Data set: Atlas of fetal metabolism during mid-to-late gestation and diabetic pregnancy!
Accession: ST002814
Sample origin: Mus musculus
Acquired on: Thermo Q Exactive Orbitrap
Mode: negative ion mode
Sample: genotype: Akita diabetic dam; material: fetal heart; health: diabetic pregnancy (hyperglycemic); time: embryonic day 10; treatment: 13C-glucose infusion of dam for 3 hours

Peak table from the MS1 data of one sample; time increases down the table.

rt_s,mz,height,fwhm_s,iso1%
383,347.0587,3.3e4,20,-
383,175.0608,2.8e4,42,-
383,94.9550,2.7e4,134,-
383,198.0766,2.7e4,26,-
383,174.9918,2.3e4,13,-
383,417.1895,2.2e4,13,-
383,325.1441,1.7e4,29,-
383,86.0236,1.7e4,16,-
383,170.0203,1.5e4,36,-
383,176.0560,1.5e4,20,-
386,236.0777,2.6e5,23,8
386,245.1145,1.3e5,36,-
386,113.0234,7.8e4,26,-
386,362.1032,7.7e4,20,-
386,283.0302,7.5e4,23,-
386,410.1785,7.4e4,16,-
386,353.1570,4.7e4,13,-
386,193.0714,4.5e4,26,-
386,367.1057,4.4e4,13,-
386,358.2353,4.0e4,20,-
386,218.0670,3.4e4,23,-
386,88.0029,3.4e4,33,-
386,243.0277,3.4e4,20,-
386,211.0393,2.7e4,23,-
386,360.0114,2.4e4,13,-
386,158.0453,2.3e4,20,-
386,294.1195,2.2e4,16,-
386,224.0564,1.8e4,16,-
386,184.9270,1.5e4,20,-
389,372.1152,3.6e5,23,15
389,100.9846,2.8e5,293,-
389,370.0995,2.6e5,16,10
389,315.0936,2.6e5,23,17
389,182.9355,1.4e5,74,-
389,111.0189,1.2e5,29,-
389,182.9882,1.1e5,42,-
389,183.0305,1.0e5,46,-
389,313.0782,1.0e5,19,-
389,400.1101,1.0e5,19,-
389,343.0885,7.0e4,19,-
389,317.0669,3.6e4,19,-
389,383.1144,3.4e4,13,-
389,182.9770,2.8e4,143,-
389,322.1148,2.7e4,23,-
389,133.0082,2.4e4,19,-
389,153.0159,2.4e4,13,-
389,253.0932,2.4e4,16,-
389,195.0746,2.1e4,16,-
389,252.0662,2.0e4,16,-
389,519.2139,1.8e4,20,-
389,74.9927,1.8e4,102,-
393,102.0550,2.6e5,26,-
393,190.0141,2.4e5,23,-
393,308.9956,2.4e5,23,-
393,323.0794,2.3e5,23,14
393,306.9800,8.8e4,19,-
393,184.9675,6.2e4,64,-
393,94.9920,4.4e4,33,-
393,434.1074,3.9e4,13,-
393,184.9333,3.7e4,64,-
393,482.1285,3.4e4,13,-
393,377.0860,3.0e4,20,-
393,184.9691,2.6e4,64,-
393,94.9695,2.4e4,55,-
393,156.9425,2.4e4,29,-
393,217.1081,1.6e4,13,-
396,334.9919,1.7e5,45,10
396,135.0454,1.5e5,32,-
396,182.9383,1.2e5,16,-
396,157.0110,7.0e4,13,-
396,219.0038,6.6e4,16,-
396,322.0830,6.1e4,23,-
396,333.9955,4.7e4,32,-
396,125.8993,4.6e4,58,-
396,296.1355,3.0e4,19,-
396,301.0429,2.9e4,13,-
396,166.0221,2.9e4,124,-
396,207.0295,2.9e4,23,-
396,78.9575,2.8e4,16,-
396,105.0547,2.0e4,67,-
396,132.9727,2.0e4,26,-
399,211.0010,1.4e5,26,-
399,271.0675,1.3e5,16,-
399,278.0569,1.1e5,16,-
399,135.0718,8.6e4,16,-
399,303.0587,8.4e4,16,-
399,346.1180,5.4e4,16,-
399,408.1104,5.1e4,20,-
399,269.0519,4.8e4,16,-
399,307.0482,4.3e4,13,-
399,299.0623,3.5e4,13,-
399,277.0378,3.1e4,16,-
399,379.1017,3.0e4,33,-
399,394.9584,2.9e4,13,-
402,325.0950,3.8e5,16,13
402,142.9164,2.2e5,19,-
402,140.9184,2.1e5,19,-
402,192.9880,1.4e5,13,-
402,196.0740,8.9e4,26,-
402,324.0986,8.5e4,16,-
402,345.1042,8.1e4,19,-
402,178.8146,7.2e4,16,-
402,135.0182,6.6e4,19,-
402,135.0070,5.7e4,36,-
402,353.0900,4.9e4,13,-
402,176.8169,4.3e4,16,-
402,210.0042,3.3e4,13,-
402,364.0268,3.0e4,13,-
402,180.8125,2.7e4,13,-
402,166.0612,2.6e4,16,-
406,406.1292,1.8e5,26,17
406,205.0374,1.7e5,19,-
406,135.0236,1.3e5,29,-
406,317.1091,1.3e5,19,-
406,332.8597,1.3e5,19,-
406,330.8618,1.2e5,19,-
406,267.0185,1.0e5,16,-
406,255.8817,8.3e4,22,-
406,253.8840,7.2e4,19,-
406,187.0914,6.4e4,26,-
406,256.8792,5.9e4,16,-
406,135.0216,5.5e4,20,-
406,246.9474,5.2e4,13,-
406,184.0814,2.5e4,13,-
409,411.0831,2.1e5,19,-
409,201.0765,2.1e5,19,-
409,364.0440,1.3e5,23,-
409,292.0048,1.3e5,19,-
409,362.0461,1.2e5,25,-
409,290.0072,1.1e5,23,-
409,269.0158,1.0e5,23,-
409,303.0024,8.5e4,25,-
409,376.8666,8.2e4,13,-
409,374.8688,6.8e4,13,-
409,98.9542,6.4e4,22,-
409,176.9042,5.0e4,19,-
409,305.0454,4.0e4,26,-
409,110.9747,3.7e4,19,-
409,126.9026,2.8e4,19,-
412,136.8766,3.6e5,19,-
412,127.0252,3.3e5,19,-
412,130.8883,2.5e5,16,-
412,128.8912,2.2e5,13,-
412,284.0496,2.0e5,13,-
412,316.9812,2.0e5,32,-
412,236.9630,2.0e5,16,-
412,96.9785,1.9e5,13,-
412,225.0654,1.8e5,16,-
412,249.0623,1.7e5,19,-
412,220.0579,1.7e5,16,-
412,144.8688,1.6e5,16,-
412,96.9573,1.5e5,16,-
412,282.1199,1.5e5,26,-
412,238.0072,1.5e5,13,-
412,182.8246,1.5e5,16,-
412,152.8829,1.5e5,25,-
412,363.0229,1.5e5,13,-
412,146.8658,1.4e5,16,-
412,306.0132,1.4e5,29,-
412,96.9934,1.3e5,25,-
412,178.0715,1.3e5,26,-
412,96.9650,1.3e5,13,-
412,96.9211,1.2e5,25,-
412,287.9121,1.2e5,16,-
412,140.8716,1.2e5,19,-
412,96.9715,1.0e5,19,-
412,184.8225,8.1e4,13,-
412,168.8356,7.6e4,38,-
412,180.8267,7.5e4,13,-
412,406.9026,7.4e4,19,-
412,167.8361,7.1e4,29,-
412,364.8893,6.9e4,13,-
412,203.0924,6.8e4,42,-
412,222.0556,6.8e4,13,-
412,135.0333,6.7e4,39,-
412,315.9848,5.3e4,26,-
412,320.0780,4.9e4,19,-
412,210.8420,4.5e4,22,-
412,196.8334,4.3e4,19,-
412,268.9019,4.1e4,13,-
412,112.0142,4.1e4,16,-
412,171.8309,4.0e4,25,-
412,229.0718,3.8e4,29,-
412,156.0044,3.3e4,23,-
412,214.0720,2.7e4,19,-
415,193.0130,3.9e5,13,-
415,320.0932,3.5e5,16,16
415,257.0548,3.4e5,16,-
415,286.0703,3.2e5,16,-
415,286.1242,2.5e5,16,-
415,283.0302,2.4e5,19,-
415,252.9417,2.4e5,13,-
415,329.9228,2.3e5,16,-
415,232.9246,2.2e5,16,-
415,304.0163,1.9e5,29,-
415,211.9311,1.9e5,16,-
415,238.9608,1.9e5,16,-
415,198.9539,1.9e5,16,-
415,134.8641,1.9e5,35,-
415,218.9407,1.8e5,25,-
415,196.0646,1.8e5,25,-
415,311.9123,1.7e5,16,-
415,290.0887,1.7e5,16,-
415,154.0269,1.7e5,9,-
415,313.0408,1.6e5,13,-
415,258.9213,1.6e5,16,-
415,160.0607,1.6e5,16,-
415,214.0486,1.5e5,13,-
415,195.0101,1.5e5,13,-
415,220.9375,1.3e5,22,-
415,72.9420,1.3e5,13,-
415,150.8858,1.3e5,29,-
415,316.0806,1.2e5,13,-
415,362.0281,1.2e5,19,-
415,360.0304,1.1e5,19,-
415,250.0505,1.1e5,19,-
415,212.9280,1.1e5,16,-
415,336.8990,1.0e5,13,-
415,283.1142,1.0e5,16,-
415,288.0674,1.0e5,12,-
415,276.9319,9.9e4,16,-
415,328.0624,9.9e4,12,-
415,195.0155,9.9e4,16,-
415,98.9396,9.8e4,22,-
415,207.0679,9.7e4,13,-
415,259.0519,9.6e4,16,-
415,136.8623,9.3e4,35,-
415,321.0495,9.3e4,16,-
415,572.0802,9.2e4,22,-
415,108.9009,9.1e4,29,-
415,110.8979,9.1e4,22,-
415,132.9534,8.2e4,19,-
415,324.1165,7.9e4,16,-
415,256.1139,7.7e4,16,-
415,236.9881,7.7e4,13,-
415,139.0140,7.5e4,35,-
415,203.0558,7.5e4,25,-
415,176.0559,7.1e4,25,-
415,390.8864,7.0e4,13,-
415,358.1261,6.9e4,16,-
415,188.0925,6.8e4,19,-
415,361.9751,6.7e4,19,-
415,330.0198,6.6e4,16,-
415,213.9707,6.6e4,16,-
415,363.9719,6.4e4,25,-
415,349.0172,6.4e4,13,-
415,320.1026,6.2e4,16,-
415,114.0299,5.9e4,13,-
415,100.9700,5.7e4,22,-
415,154.8800,5.2e4,25,-
415,417.1800,5.0e4,22,-
415,251.0541,4.6e4,22,-
415,233.0669,3.4e4,92,-
415,141.9795,3.1e4,22,-
418,139.9836,3.7e5,25,-
418,132.8669,3.1e5,38,-
418,319.0058,3.0e5,22,21
418,242.0341,2.9e5,22,-
418,216.0305,2.7e5,22,-
418,326.0651,2.6e5,16,-
418,130.9564,2.5e5,19,-
418,96.9583,2.2e5,19,-
418,96.9948,1.9e5,19,-
418,176.0089,1.4e5,16,-
418,96.9720,1.2e5,22,-
418,170.8326,1.1e5,42,-
418,184.0609,1.1e5,48,-
418,361.0073,1.1e5,38,-
418,285.0384,8.6e4,16,-
418,98.9549,8.6e4,16,-
418,318.0108,8.4e4,22,-
418,189.0877,8.4e4,19,-
418,96.9554,8.2e4,25,-
418,192.0508,7.9e4,16,-
418,332.0174,7.4e4,19,-
418,98.9918,7.2e4,22,-
418,172.0399,7.1e4,19,-
418,253.1036,6.7e4,19,-
418,282.0341,6.4e4,22,-
418,178.0061,6.0e4,12,-
418,102.0186,5.7e4,35,-
418,229.9479,5.0e4,16,-
418,216.0873,4.9e4,29,-
418,301.0042,4.6e4,13,-
418,256.0497,4.0e4,25,-
418,206.0205,3.8e4,32,-
418,244.1192,3.7e4,22,-
422,265.0028,3.7e5,19,-
422,533.1924,2.0e5,32,27
422,197.8076,1.9e5,25,-
422,96.9796,1.6e5,22,-
422,189.0762,1.4e5,32,-
422,195.8105,1.4e5,25,-
422,263.9906,1.4e5,19,-
422,215.0552,1.1e5,22,-
422,199.8049,9.7e4,25,-
422,239.0774,9.3e4,25,-
422,169.8334,8.7e4,32,-
422,161.0084,8.6e4,38,-
422,227.9511,7.4e4,13,-
422,134.8937,7.3e4,25,-
422,230.1032,6.3e4,25,-
422,172.8295,5.8e4,42,-
422,217.0715,5.5e4,32,-
422,160.8414,5.4e4,32,-
422,299.0249,4.9e4,19,-
422,162.8383,4.4e4,32,-
422,216.0506,4.2e4,22,-
422,265.9973,3.4e4,13,-
422,178.0253,3.2e4,22,-
422,72.9919,2.9e4,26,-
425,267.0008,3.8e5,19,-
425,214.9974,2.3e5,32,-
425,181.0284,2.2e5,29,-
425,262.9872,1.9e5,19,-
425,215.1190,1.7e5,22,-
425,261.9925,1.3e5,19,-
425,298.1147,1.1e5,26,-
425,215.0764,8.9e4,29,-
425,96.9605,5.8e4,25,-
425,296.2598,3.9e4,95,-
425,74.9607,3.2e4,32,-
428,288.1206,3.0e5,22,15
428,350.0313,1.3e5,16,-
428,179.0345,1.1e5,25,-
428,205.0712,1.0e5,29,-
428,352.0280,8.6e4,13,-
428,206.0093,8.0e4,61,-
428,216.9954,7.9e4,29,-
428,217.0211,7.4e4,19,-
428,217.1133,6.7e4,25,-
428,369.1216,6.5e4,16,-
428,306.1005,5.8e4,19,-
431,347.0753,1.9e5,19,-
431,403.0544,1.7e5,16,-
431,215.0466,9.5e4,16,-
431,331.0721,8.8e4,22,-
431,266.0931,8.4e4,29,-
431,376.0668,6.2e4,19,-
431,349.0721,5.5e4,16,-
431,362.1032,4.1e4,13,-
431,221.0884,3.7e4,16,-
434,256.0957,2.2e5,19,-
434,138.0187,1.6e5,41,-
434,293.0108,1.5e5,16,-
434,183.9625,1.4e5,13,-
434,229.0831,8.7e4,41,-
434,217.0189,8.2e4,29,-
434,427.1264,7.7e4,19,-
434,233.0306,6.3e4,25,-
434,329.1246,4.5e4,61,-
434,436.1591,4.5e4,13,-
434,184.9880,4.0e4,84,-
434,343.0913,3.7e4,13,-
434,226.0484,3.7e4,13,-
438,215.0660,2.6e5,22,14
438,335.0956,2.2e5,48,22
438,79.9558,1.9e5,10,-
438,307.1150,1.9e5,35,16
438,215.0412,1.6e5,22,-
438,182.0202,1.3e5,26,-
438,383.1002,1.2e5,22,-
438,310.1258,1.2e5,16,-
438,138.0299,9.9e4,26,-
438,215.0098,8.2e4,51,-
438,327.0870,8.2e4,22,-
438,277.0592,7.8e4,13,-
438,382.0486,7.3e4,19,-
438,506.1253,7.0e4,13,-
438,215.0497,6.2e4,22,-
438,353.0896,5.4e4,22,-
438,220.0031,5.3e4,22,-
438,547.1694,4.8e4,16,-
438,182.0656,4.6e4,29,-
438,299.0542,4.1e4,19,-
438,125.8987,4.1e4,45,-
438,417.1882,3.7e4,22,-
438,211.0246,3.4e4,26,-
438,144.0195,3.2e4,13,-
438,206.0317,2.5e4,16,-
441,159.0655,3.6e5,26,7
441,91.0493,3.0e5,22,-
441,366.1091,2.9e5,25,-
441,373.1256,2.8e5,22,16
441,505.1065,2.2e5,16,-
441,215.1148,2.1e5,29,-
441,231.0987,1.6e5,29,-
441,364.0924,1.6e5,29,-
441,370.1153,1.5e5,22,31
441,131.0340,1.5e5,45,-
441,182.9910,1.3e5,35,-
441,267.0726,9.9e4,60,-
441,436.1134,9.8e4,32,-
441,187.0606,9.2e4,48,-
441,90.0266,8.6e4,45,-
441,118.0401,8.3e4,35,-
441,359.1199,7.3e4,22,-
441,408.0448,6.7e4,35,-
441,492.1203,6.3e4,19,-
441,228.0810,6.0e4,22,-
